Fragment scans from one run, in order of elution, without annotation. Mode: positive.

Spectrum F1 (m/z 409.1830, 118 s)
m/z,Abundance
188.0578,100
146.0458,19
205.0838,16
189.0611,8
144.0647,8
159.0753,5
132.0658,5
129.0855,4
147.0487,3
190.0639,2

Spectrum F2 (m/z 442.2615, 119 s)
m/z,Abundance
230.1037,100
231.1031,14
213.0735,13
185.1520,12
129.0872,9
133.0439,8
188.0613,8
86.0768,5
116.0532,5
120.0636,5

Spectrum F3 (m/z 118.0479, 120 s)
m/z,Abundance
91.0346,100
118.0481,24
89.0186,23
90.0275,15
92.0397,7
116.0323,6
115.0381,6
95.0304,5
89.0028,5
103.0385,4

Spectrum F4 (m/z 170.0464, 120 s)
m/z,Abundance
115.0362,100
170.0465,52
142.0499,39
84.9418,13
116.0396,9
143.0524,6
98.0783,6
141.0402,6
121.0640,5
98.0436,4

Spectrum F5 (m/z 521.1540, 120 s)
m/z,Abundance
146.0119,100
245.0497,41
217.0529,37
259.0861,23
84.0232,16
102.0365,15
188.0586,14
241.0738,13
260.0847,12
130.0326,9

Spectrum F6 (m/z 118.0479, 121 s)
m/z,Abundance
91.0351,100
118.0480,74
89.0179,28
90.0266,12
103.0322,8
92.0374,6
77.0187,5
115.0338,4
102.0046,3
81.0141,2

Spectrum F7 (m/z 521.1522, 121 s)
m/z,Abundance
146.0127,100
217.0533,60
259.0835,40
148.0453,29
245.0507,25
241.0686,23
188.0564,21
102.0367,20
147.0143,16
129.0879,15

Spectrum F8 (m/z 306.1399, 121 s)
m/z,Abundance
245.1172,100
217.1219,62
129.0873,47
98.0415,29
246.1211,20
200.0979,16
304.1695,14
218.1292,13
86.0776,12
84.0604,10

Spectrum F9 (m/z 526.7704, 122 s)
m/z,Abundance
203.0911,100
526.7685,65
110.0545,60
341.2088,44
223.1455,40
204.0943,34
361.1921,26
188.0539,26
187.0977,22
483.2118,20

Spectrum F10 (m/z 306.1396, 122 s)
m/z,Abundance
245.1184,100
129.0863,49
217.1210,40
136.0455,20
120.0636,20
304.1657,18
246.1213,15
98.0424,15
86.0771,14
175.0712,12

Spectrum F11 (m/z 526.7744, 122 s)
m/z,Abundance
203.0908,100
110.0520,42
223.1456,38
342.2147,35
341.2124,34
376.1855,27
251.1408,27
379.2019,27
188.0586,25
361.1883,23

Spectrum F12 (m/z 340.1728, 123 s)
m/z,Abundance
155.0669,100
120.0626,86
110.0541,73
323.1349,54
175.1053,50
266.1137,49
132.0622,44
244.1561,42
159.0598,41
143.0671,37

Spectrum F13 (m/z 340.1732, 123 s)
m/z,Abundance
110.0536,100
120.0634,82
86.0782,61
323.1422,58
86.0409,48
147.0598,38
155.0775,36
244.1204,36
266.1124,33
159.0619,27

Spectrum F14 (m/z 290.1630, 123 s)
m/z,Abundance
132.0850,100
86.0767,86
84.0613,70
110.0535,48
189.1124,36
113.0540,31
143.1022,29
112.0689,29
129.0866,26
131.0656,25

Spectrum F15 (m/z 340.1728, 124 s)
m/z,Abundance
110.0538,100
323.1372,76
266.1147,67
244.1191,48
227.0889,45
305.1266,44
155.0789,43
288.1016,38
86.0760,35
249.0846,33

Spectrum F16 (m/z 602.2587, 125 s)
m/z,Abundance
414.1942,100
244.1203,78
301.1488,34
155.0683,29
171.0646,27
86.0394,24
415.1955,21
188.0585,18
245.1208,16
228.0934,14

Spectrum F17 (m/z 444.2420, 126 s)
m/z,Abundance
230.1034,100
213.0753,46
86.0773,43
244.1207,38
147.0616,33
173.1155,26
130.0344,21
133.0456,19
185.1537,15
231.1079,13

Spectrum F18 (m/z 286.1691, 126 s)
m/z,Abundance
127.0705,100
229.1442,66
84.0614,40
110.0559,36
143.1019,31
155.0646,30
116.0550,29
86.0796,29
217.0503,22
233.0464,21

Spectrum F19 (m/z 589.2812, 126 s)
m/z,Abundance
285.1106,100
187.0947,65
202.0696,47
303.1222,41
268.0825,24
384.1812,17
275.1254,14
286.1080,11
257.1151,9
259.0942,8

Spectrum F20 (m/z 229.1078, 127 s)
m/z,Abundance
116.0534,100
84.0250,53
86.0768,39
183.0992,6
138.0739,6
210.0425,3
84.0604,3
85.0272,2
129.0935,2
113.0875,2

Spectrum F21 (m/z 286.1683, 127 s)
m/z,Abundance
127.0709,100
110.0535,55
229.1485,35
129.0847,31
239.0543,17
98.0415,17
143.1013,17
84.0629,15
116.0526,15
107.0296,14

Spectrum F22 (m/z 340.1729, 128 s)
m/z,Abundance
110.0530,100
266.1153,56
323.1385,54
244.1189,47
305.1288,43
249.0889,40
147.0609,35
288.1023,31
155.0774,31
130.0339,27

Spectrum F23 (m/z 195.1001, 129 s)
m/z,Abundance
98.0414,100
135.0281,51
195.1016,26
99.0455,20
107.0315,20
152.0684,12
136.0296,8
108.0343,8
149.0979,7
85.0203,5

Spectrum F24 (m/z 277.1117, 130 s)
m/z,Abundance
158.0119,100
120.0626,53
100.0036,49
136.0585,45
112.0051,41
175.0723,41
146.0098,27
130.0151,23
112.0592,19
159.0179,19

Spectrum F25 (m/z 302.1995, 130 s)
m/z,Abundance
86.0765,100
84.0610,30
84.0239,26
87.0794,23
143.0657,21
127.0702,18
129.0873,18
175.1077,17
120.0635,16
86.0426,15

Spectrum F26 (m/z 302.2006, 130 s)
m/z,Abundance
86.0760,100
84.0616,22
86.0402,21
84.0267,18
183.0979,12
91.0333,12
127.0698,10
143.0678,9
145.0818,9
129.0894,9

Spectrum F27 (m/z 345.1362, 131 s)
m/z,Abundance
136.0602,100
157.0828,40
86.0771,35
84.0244,32
130.0483,30
110.0543,29
116.0544,29
129.0864,29
201.1122,22
84.0615,21

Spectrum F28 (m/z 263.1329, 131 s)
m/z,Abundance
86.0770,100
84.0617,15
84.0247,14
110.0515,10
85.0640,8
104.0357,6
167.0691,6
120.0618,6
195.0639,6
111.0378,5

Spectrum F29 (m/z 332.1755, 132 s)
m/z,Abundance
102.0360,100
86.0771,89
84.0239,58
173.0782,42
132.0849,36
84.0611,35
197.1170,32
129.0864,28
175.0972,24
87.0800,21

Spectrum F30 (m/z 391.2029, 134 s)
m/z,Abundance
230.1280,100
309.1731,65
189.0739,53
212.1134,34
307.1583,34
120.0628,30
355.1791,21
231.1275,18
86.0774,17
177.0879,17

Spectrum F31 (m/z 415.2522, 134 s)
m/z,Abundance
86.0767,100
203.0906,81
169.0865,28
129.0882,25
155.0655,22
127.0701,21
145.0870,19
84.0255,18
185.1581,18
343.1638,17

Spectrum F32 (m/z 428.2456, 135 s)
m/z,Abundance
244.1176,100
147.0609,66
114.0486,38
86.0772,36
129.0869,26
110.0539,26
84.0597,25
143.0652,23
157.1185,21
115.0701,18

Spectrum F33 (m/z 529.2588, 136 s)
m/z,Abundance
187.0964,100
129.0855,71
155.0673,42
226.1092,40
244.1210,39
187.0606,34
127.0700,32
198.1126,26
84.0610,26
217.0671,24

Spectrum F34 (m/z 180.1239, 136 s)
m/z,Abundance
84.0601,100
97.9492,31
113.9465,14
115.0100,11
130.0704,10
95.0383,10
82.0425,10
154.0034,10
86.0743,8
120.0610,8

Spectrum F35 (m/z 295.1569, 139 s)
m/z,Abundance
86.0772,100
110.0525,37
136.0611,28
129.0856,25
120.0639,23
84.0609,23
165.0386,17
84.0247,14
182.0682,12
119.0308,10

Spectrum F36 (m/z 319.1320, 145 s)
m/z,Abundance
122.0434,100
231.1140,53
110.0535,52
120.0635,40
129.0865,32
86.0765,28
156.0614,24
277.1194,24
84.0606,18
214.0844,16

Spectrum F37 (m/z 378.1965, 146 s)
m/z,Abundance
136.0601,100
116.0534,23
110.0534,19
129.0852,13
235.1335,13
137.0643,11
86.0768,10
221.0925,10
84.0613,9
120.0637,9

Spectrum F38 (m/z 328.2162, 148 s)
m/z,Abundance
86.0771,100
116.0540,73
185.1517,56
120.0642,28
84.0610,11
229.1446,10
183.1373,9
129.0854,9
87.0803,7
170.0456,5

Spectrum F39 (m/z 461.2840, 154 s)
m/z,Abundance
110.0535,100
223.1442,71
178.1205,46
251.1399,44
86.0770,22
120.0641,17
138.0505,16
224.1508,15
183.1355,11
330.1888,9

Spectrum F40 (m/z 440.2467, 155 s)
m/z,Abundance
86.0773,100
244.1184,82
230.1276,76
357.1755,72
110.0537,59
129.0868,55
120.0628,53
164.0933,50
147.0614,43
84.0252,32

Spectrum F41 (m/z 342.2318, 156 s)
m/z,Abundance
229.1443,100
86.0770,41
215.1277,18
243.1241,11
230.1466,11
183.1356,9
230.1026,4
213.0745,3
102.0369,3
211.1308,2

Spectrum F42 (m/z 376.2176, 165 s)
m/z,Abundance
229.1434,100
120.0640,51
86.0770,27
183.1373,23
217.1233,13
230.1448,8
185.1521,7
167.0692,6
188.0587,5
263.1270,5

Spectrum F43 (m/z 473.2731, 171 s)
m/z,Abundance
229.1441,100
217.1225,41
230.1481,12
120.0633,9
86.0762,8
245.1149,7
183.1367,6
201.1106,4
218.1253,4
263.1341,4

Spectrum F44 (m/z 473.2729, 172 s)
m/z,Abundance
229.1446,100
217.1228,31
230.1472,17
120.0636,16
183.1383,13
86.0764,12
245.1192,11
211.1344,6
263.1263,5
116.0544,5

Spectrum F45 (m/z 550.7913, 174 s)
m/z,Abundance
230.1028,100
337.2173,36
365.2138,28
136.0603,21
235.1339,15
183.1360,15
213.0759,14
439.1906,12
231.1046,12
252.1241,11

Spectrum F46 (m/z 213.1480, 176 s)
m/z,Abundance
140.1273,100
86.0771,52
114.0740,24
84.0600,21
213.1511,19
100.0591,14
168.1236,10
185.1496,10
81.0503,9
98.0800,9

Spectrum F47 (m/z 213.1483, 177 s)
m/z,Abundance
140.1279,100
86.0773,43
114.0733,32
168.1264,20
100.0562,19
98.0794,9
211.1386,7
114.0211,6
113.0168,6
84.0586,6

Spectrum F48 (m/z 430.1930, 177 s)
m/z,Abundance
380.6583,100
381.1596,53
310.1528,53
430.1924,43
381.6623,30
86.0765,26
316.1353,18
423.1841,12
120.0622,11
84.0242,11

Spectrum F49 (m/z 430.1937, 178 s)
m/z,Abundance
380.6584,100
430.1963,57
381.1623,33
310.1510,24
86.0783,16
381.6568,14
296.1534,8
287.1501,8
407.1948,8
330.1350,6

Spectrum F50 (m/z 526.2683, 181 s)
m/z,Abundance
229.1441,100
155.0670,22
371.1547,21
343.1601,20
399.1943,19
425.2087,18
217.1226,18
245.1194,16
341.1427,16
389.1643,13

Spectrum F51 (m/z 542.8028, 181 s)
m/z,Abundance
360.1873,100
263.1303,86
197.1160,64
86.0756,56
129.0852,41
298.1691,35
229.1417,32
217.1252,27
295.1359,27
361.1923,27

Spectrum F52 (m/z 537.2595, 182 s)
m/z,Abundance
495.2422,100
313.1459,86
495.7359,62
216.1107,56
263.1207,46
116.0548,42
325.1593,37
461.2217,36
519.7674,34
314.1541,33

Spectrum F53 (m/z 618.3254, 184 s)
m/z,Abundance
136.0602,100
185.1520,100
213.1481,85
86.0774,57
616.3042,50
430.7119,37
540.0186,36
512.2408,27
230.1010,27
235.1333,19

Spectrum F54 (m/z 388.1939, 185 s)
m/z,Abundance
171.1364,100
368.6623,47
361.6591,44
384.6615,34
320.1384,33
369.1665,32
177.0892,30
346.6709,27
298.1449,24
362.1558,22

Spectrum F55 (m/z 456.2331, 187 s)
m/z,Abundance
136.0606,100
235.1334,34
137.0636,11
405.2089,11
229.1447,8
236.1387,8
292.1285,7
247.1301,7
217.1226,6
120.0658,6

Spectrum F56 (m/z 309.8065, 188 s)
m/z,Abundance
136.0594,100
86.0752,80
223.0826,19
305.1184,14
286.3055,13
304.1043,12
233.0787,12
255.0798,11
267.1017,11
245.1179,11

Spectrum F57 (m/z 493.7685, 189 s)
m/z,Abundance
116.0528,100
337.2141,72
136.0597,62
155.0659,49
399.2054,44
217.1245,43
183.1383,41
235.1295,36
252.1245,35
245.1213,32

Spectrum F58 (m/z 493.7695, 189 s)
m/z,Abundance
116.0531,100
217.1232,71
337.2130,70
136.0596,67
399.1967,62
183.1384,38
245.1180,33
302.1389,30
229.1429,29
252.1302,25

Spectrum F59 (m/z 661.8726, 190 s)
m/z,Abundance
245.1028,100
86.0764,42
120.0646,30
583.3303,26
496.3153,23
129.0863,20
244.1173,18
136.0601,17
201.1078,16
397.2368,15

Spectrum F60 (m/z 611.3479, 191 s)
m/z,Abundance
245.1043,100
296.1893,24
583.3204,23
455.2607,17
342.1772,16
86.0772,14
584.3284,14
246.1074,13
197.1172,10
395.2540,8

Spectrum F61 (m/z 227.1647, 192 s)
m/z,Abundance
86.0765,100
154.1458,55
114.0734,31
170.0626,16
182.1411,14
90.9565,13
116.0564,12
87.0816,11
172.0284,10
201.0866,10

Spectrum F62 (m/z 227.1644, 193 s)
m/z,Abundance
86.0767,100
154.1446,36
114.0751,34
155.1486,16
84.9398,12
182.1398,12
98.0776,11
97.0495,7
112.0929,6
84.0588,6

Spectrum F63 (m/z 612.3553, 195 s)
m/z,Abundance
245.1027,100
199.1326,74
583.3240,59
344.1706,50
455.2624,41
86.0770,38
427.2622,37
120.0640,36
171.1343,34
456.2677,23

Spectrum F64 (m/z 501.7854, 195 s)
m/z,Abundance
229.1426,100
136.0607,65
383.2262,62
185.1529,60
217.1202,44
86.0773,44
213.1452,38
245.1200,31
286.1640,24
408.1963,20

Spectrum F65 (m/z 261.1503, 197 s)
m/z,Abundance
120.0637,100
188.1318,23
105.0506,17
114.0732,16
114.0243,14
91.0360,8
121.0626,8
216.1245,7
127.9920,6
103.0343,5

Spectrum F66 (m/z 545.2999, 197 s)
m/z,Abundance
383.2241,100
229.1435,97
173.1158,67
201.1106,58
399.1962,30
245.1192,24
155.0660,21
136.0596,21
286.1688,20
300.1866,20

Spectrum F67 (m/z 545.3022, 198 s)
m/z,Abundance
229.1435,100
383.2248,66
201.1110,61
173.1143,57
245.1213,31
155.0672,28
300.1834,27
183.1366,20
286.1681,16
211.1012,16

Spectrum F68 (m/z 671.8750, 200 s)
m/z,Abundance
296.1897,100
197.1180,72
395.2603,38
367.2625,35
671.8741,27
120.0636,26
129.0871,26
169.1195,23
244.1186,21
298.1518,17

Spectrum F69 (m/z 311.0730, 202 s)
m/z,Abundance
156.0625,100
108.0257,32
155.9961,30
311.0733,23
92.0306,19
245.0932,16
157.0676,11
218.0095,8
154.0449,8
173.0422,6

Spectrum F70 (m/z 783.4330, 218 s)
m/z,Abundance
344.1756,100
583.3373,48
584.3194,31
638.3456,25
199.1008,25
227.0915,23
472.2884,21
576.3046,20
441.2487,20
84.0615,20

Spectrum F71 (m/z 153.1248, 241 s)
m/z,Abundance
153.1240,100
125.0911,30
109.0577,18
91.0348,13
106.9305,12
151.0150,11
113.9478,11
100.0063,11
117.0532,11
84.9378,9

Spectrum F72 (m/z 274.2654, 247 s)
m/z,Abundance
274.2651,100
256.2537,21
88.0561,20
106.0690,14
230.2387,5
102.0723,5
257.2552,3
85.0815,2
158.9111,1
89.0579,1

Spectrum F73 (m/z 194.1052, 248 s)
m/z,Abundance
135.0277,100
107.0313,31
194.1073,19
136.0327,11
99.9351,7
157.0152,6
166.0792,6
150.9429,6
80.0315,5
136.9195,5

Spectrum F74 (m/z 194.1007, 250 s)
m/z,Abundance
135.0285,100
107.0324,59
136.0327,17
98.0416,9
93.0081,8
137.0009,7
163.0613,6
140.9389,6
105.0509,6
134.9436,6

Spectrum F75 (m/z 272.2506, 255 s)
m/z,Abundance
106.0693,100
254.2325,85
256.2528,67
88.0543,58
255.2391,44
100.0557,42
158.9106,41
230.2406,30
138.0860,29
114.9000,28

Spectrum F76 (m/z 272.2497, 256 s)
m/z,Abundance
254.2383,100
255.2460,20
106.0684,18
88.0555,18
256.2520,16
272.2473,14
102.0760,13
270.3080,11
85.0804,9
100.0555,8

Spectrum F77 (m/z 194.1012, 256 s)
m/z,Abundance
135.0268,100
107.0306,72
119.8820,10
136.0309,8
124.9924,7
146.0085,7
109.0343,6
191.0103,6
180.9688,5

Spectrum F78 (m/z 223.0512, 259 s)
m/z,Abundance
207.0183,100
209.0089,84
190.9869,56
136.9932,30
158.9405,28
149.1176,26
82.0437,23
163.0228,23
133.9533,23
192.9950,21

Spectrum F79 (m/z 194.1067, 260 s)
m/z,Abundance
135.0273,100
107.0321,38
194.1044,13
95.0332,9
78.9782,9
136.0338,6
84.9406,6
85.9429,6

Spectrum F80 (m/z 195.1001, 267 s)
m/z,Abundance
135.0294,100
107.0315,35
79.0324,10
124.0956,8
93.0248,7
86.9229,6
91.0370,6
136.0302,6
160.9053,5
175.0831,5

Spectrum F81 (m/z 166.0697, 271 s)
m/z,Abundance
84.9405,100
120.0640,37
102.9535,35
103.0325,12
75.9239,11
121.0619,11
78.9609,10
121.9950,10
114.9869,9
149.0533,9

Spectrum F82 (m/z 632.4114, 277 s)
m/z,Abundance
355.2567,100
356.2595,25
465.2500,23
373.2684,22
431.2733,19
447.2395,14
466.2521,7
374.2718,6
483.2567,5
448.2407,5

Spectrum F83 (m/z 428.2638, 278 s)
m/z,Abundance
355.2569,100
356.2596,28
245.1441,6
411.2177,6
373.2666,5
357.2633,5
337.2465,5
199.1354,4
145.0859,3
147.1019,3

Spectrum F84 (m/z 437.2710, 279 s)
m/z,Abundance
355.2557,100
434.2777,51
409.1758,47
427.1826,31
356.2592,28
407.1679,14
159.1017,11
429.2418,11
410.1909,11
411.1725,10

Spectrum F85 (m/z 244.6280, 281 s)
m/z,Abundance
224.1139,100
233.1197,47
206.1028,41
215.1081,36
170.0639,20
107.0689,19
81.0504,18
177.0712,18
197.0957,18
196.0825,17

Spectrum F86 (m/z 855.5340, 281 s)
m/z,Abundance
855.5352,100
447.2394,60
465.2478,41
453.2548,32
483.2638,21
466.2484,16
431.2753,13
414.3002,11
432.2761,9
355.2565,8

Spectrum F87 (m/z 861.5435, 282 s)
m/z,Abundance
453.2556,100
431.2725,35
454.2559,24
861.5376,13
471.2649,12
355.2545,12
373.2666,9
432.2739,7
449.2493,6
449.2809,6

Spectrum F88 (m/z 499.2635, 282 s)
m/z,Abundance
453.2557,100
454.2598,24
455.2614,10
471.2684,9
435.2414,7
472.2730,5
456.2418,4
355.2564,3
448.2450,3
469.2481,3

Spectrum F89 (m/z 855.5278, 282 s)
m/z,Abundance
855.5322,100
465.2544,55
447.2431,24
453.2580,15
483.2637,10
431.2715,9
466.2508,8
694.3514,7
355.2564,6
454.2593,5

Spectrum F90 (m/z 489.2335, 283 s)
m/z,Abundance
447.2409,100
465.2461,83
431.2742,75
80.9276,59
411.2197,53
453.2596,53
466.2526,44
448.2372,34
429.2230,33
433.2400,32

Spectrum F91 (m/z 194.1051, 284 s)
m/z,Abundance
135.0279,100
107.0320,75
105.0511,13
136.0299,10
83.0528,7
122.0570,6
109.0490,6
118.9330,6
108.0365,5
111.0748,4

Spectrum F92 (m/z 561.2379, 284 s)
m/z,Abundance
515.2294,100
465.2510,30
516.2338,20
304.8976,19
488.2287,17
447.2434,15
447.7433,13
497.2475,13
446.1984,12
498.2132,12

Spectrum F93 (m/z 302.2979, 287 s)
m/z,Abundance
302.2961,100
284.2894,23
88.0572,17
98.1323,12
175.9693,8
151.0698,7
241.1511,7
250.9000,7
257.0493,6
268.9026,6

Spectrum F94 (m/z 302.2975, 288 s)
m/z,Abundance
302.2973,100
106.0681,14
284.2860,13
88.0556,8
84.9413,7
259.2751,4
250.9232,4
147.8732,4
249.0769,3
201.8836,3

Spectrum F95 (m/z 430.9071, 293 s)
m/z,Abundance
90.9571,100
188.9057,45
158.9526,43
301.2004,42
132.0570,39
232.8999,38
191.8963,37
236.1503,36
258.2600,36
237.9940,33

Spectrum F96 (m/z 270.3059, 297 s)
m/z,Abundance
270.3080,100
186.2088,72
187.2146,21
189.1007,10
254.2341,10
100.0552,10
225.1531,10
91.0336,9
184.8703,9
205.0130,8

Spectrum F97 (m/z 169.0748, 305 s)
m/z,Abundance
84.9401,100
85.9451,11
122.9674,11
116.9534,9
110.0612,9
125.0742,8
98.0461,8
102.9536,8

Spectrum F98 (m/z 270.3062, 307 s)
m/z,Abundance
270.3050,100
186.2101,27
100.0957,7
187.2149,6
102.1091,5
82.9597,4
106.0676,4
92.0276,3
217.0467,3
214.9342,3

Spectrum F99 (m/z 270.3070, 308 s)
m/z,Abundance
270.3060,100
186.2089,26
187.2137,6
102.1093,3
213.1244,2
114.1162,2
185.1918,2
267.1171,1
262.9556,1
158.9157,1

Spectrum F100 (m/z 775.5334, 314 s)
m/z,Abundance
437.1893,100
438.1897,33
546.7836,11
194.9277,11
358.9445,9
615.8483,9
505.2820,8
531.8234,8
231.1122,8
422.8009,7

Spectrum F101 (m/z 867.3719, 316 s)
m/z,Abundance
453.1635,100
454.1662,33
455.1673,23
437.1948,10
524.7979,9
802.6691,8
226.9396,7
396.1822,7
625.3801,7
583.7986,6

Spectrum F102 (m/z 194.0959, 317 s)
m/z,Abundance
135.0273,100
107.0303,39
79.0318,13
105.0290,7
98.0428,6
95.0311,6
169.1196,6
123.9480,5
133.0466,5
136.0691,5

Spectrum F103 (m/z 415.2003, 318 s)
m/z,Abundance
119.0690,100
135.0651,30
107.0673,18
381.1618,8
223.1165,8
172.0571,8
185.0876,6
91.0339,5
352.8654,5
162.8982,4

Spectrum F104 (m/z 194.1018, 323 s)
m/z,Abundance
135.0270,100
107.0293,74
108.0328,11
86.9336,10
135.0888,9
169.1201,9
89.0190,8
192.1261,8
102.9274,8
157.0009,8

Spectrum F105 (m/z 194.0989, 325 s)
m/z,Abundance
135.0290,100
107.0312,32
136.0324,20
98.9857,8
117.0516,7
152.0999,6
140.9849,6
114.9514,6
133.0147,6
154.9285,6

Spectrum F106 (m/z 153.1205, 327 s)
m/z,Abundance
82.0449,100
96.0660,75
125.0953,53
84.9407,50
121.0504,25
99.0730,24
123.0772,19

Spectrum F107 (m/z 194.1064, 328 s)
m/z,Abundance
135.0278,100
107.0308,26
194.1063,13
137.0413,8
84.9433,7
154.0629,5
97.9500,4
169.1198,4
153.0074,4
192.1291,4

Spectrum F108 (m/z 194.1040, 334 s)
m/z,Abundance
107.0318,100
135.0279,77
136.0269,12
124.0568,11
194.1056,8
108.0346,8
100.0578,7
120.0641,7
80.9738,5

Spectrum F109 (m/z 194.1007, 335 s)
m/z,Abundance
135.0285,100
107.0306,67
108.0353,11
136.9389,6
84.9427,6
79.0343,6
126.9932,5
77.0166,5
136.0314,4
98.0420,4

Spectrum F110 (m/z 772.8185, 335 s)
m/z,Abundance
437.1884,100
438.1899,23
90.9598,17
316.8863,13
362.9137,13
537.7775,11
362.8781,11
226.9371,11
167.0653,10
189.0763,10

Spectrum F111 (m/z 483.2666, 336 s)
m/z,Abundance
437.2561,100
438.2637,37
311.3062,10
266.9619,10
363.8728,10
421.2636,9
191.1319,9
278.8986,9
180.0576,8
239.0742,8

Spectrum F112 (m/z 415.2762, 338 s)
m/z,Abundance
415.2773,100
357.2716,12
119.0675,4
358.2720,3
215.1680,3
167.0965,3
161.1163,3
201.1516,2
181.1086,2
121.0830,2

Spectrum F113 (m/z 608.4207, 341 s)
m/z,Abundance
357.2729,100
358.2771,34
449.2554,25
431.2438,18
467.2640,14
450.2586,10
339.2620,7
403.2606,5
359.2825,4
468.2721,4

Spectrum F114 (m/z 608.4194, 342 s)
m/z,Abundance
357.2718,100
449.2542,31
358.2769,29
431.2448,14
467.2643,13
432.2481,7
450.2547,6
468.2666,5
403.2652,5
215.1680,4

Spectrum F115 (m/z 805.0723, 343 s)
m/z,Abundance
415.2772,100
416.2812,21
433.2891,16
434.2910,4
357.2726,4
608.4202,3
417.2840,3
608.9202,2

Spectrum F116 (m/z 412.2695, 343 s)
m/z,Abundance
357.2735,100
358.2729,22
395.2180,11
215.1654,11
195.1275,9
261.1778,8
135.0993,6
83.0654,6
275.1957,6
147.1001,6

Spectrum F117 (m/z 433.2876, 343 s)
m/z,Abundance
431.2428,100
357.2726,72
413.2323,53
395.2187,29
358.2760,17
161.1178,13
414.2342,12
215.1651,12
175.1361,10
147.0994,10

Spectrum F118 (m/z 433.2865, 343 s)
m/z,Abundance
431.2430,100
357.2736,82
413.2314,76
395.2223,51
358.2753,24
135.0993,15
275.1900,15
261.1766,15
121.0836,13
107.0671,13

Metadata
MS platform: maXis
Study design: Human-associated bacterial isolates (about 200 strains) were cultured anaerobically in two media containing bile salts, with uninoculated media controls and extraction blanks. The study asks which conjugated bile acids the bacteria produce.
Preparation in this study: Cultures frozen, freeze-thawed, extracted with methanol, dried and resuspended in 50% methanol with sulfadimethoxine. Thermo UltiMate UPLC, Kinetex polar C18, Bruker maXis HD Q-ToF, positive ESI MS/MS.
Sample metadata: medium: reinforced clostridial medium with bile salts; method: polar C18 reverse phase, positive ESI, maXis Q-ToF; strain: Porphyromonas sp. W7784; run type: medium control; extract: methanol; time: 72 h anaerobic incubation
Project: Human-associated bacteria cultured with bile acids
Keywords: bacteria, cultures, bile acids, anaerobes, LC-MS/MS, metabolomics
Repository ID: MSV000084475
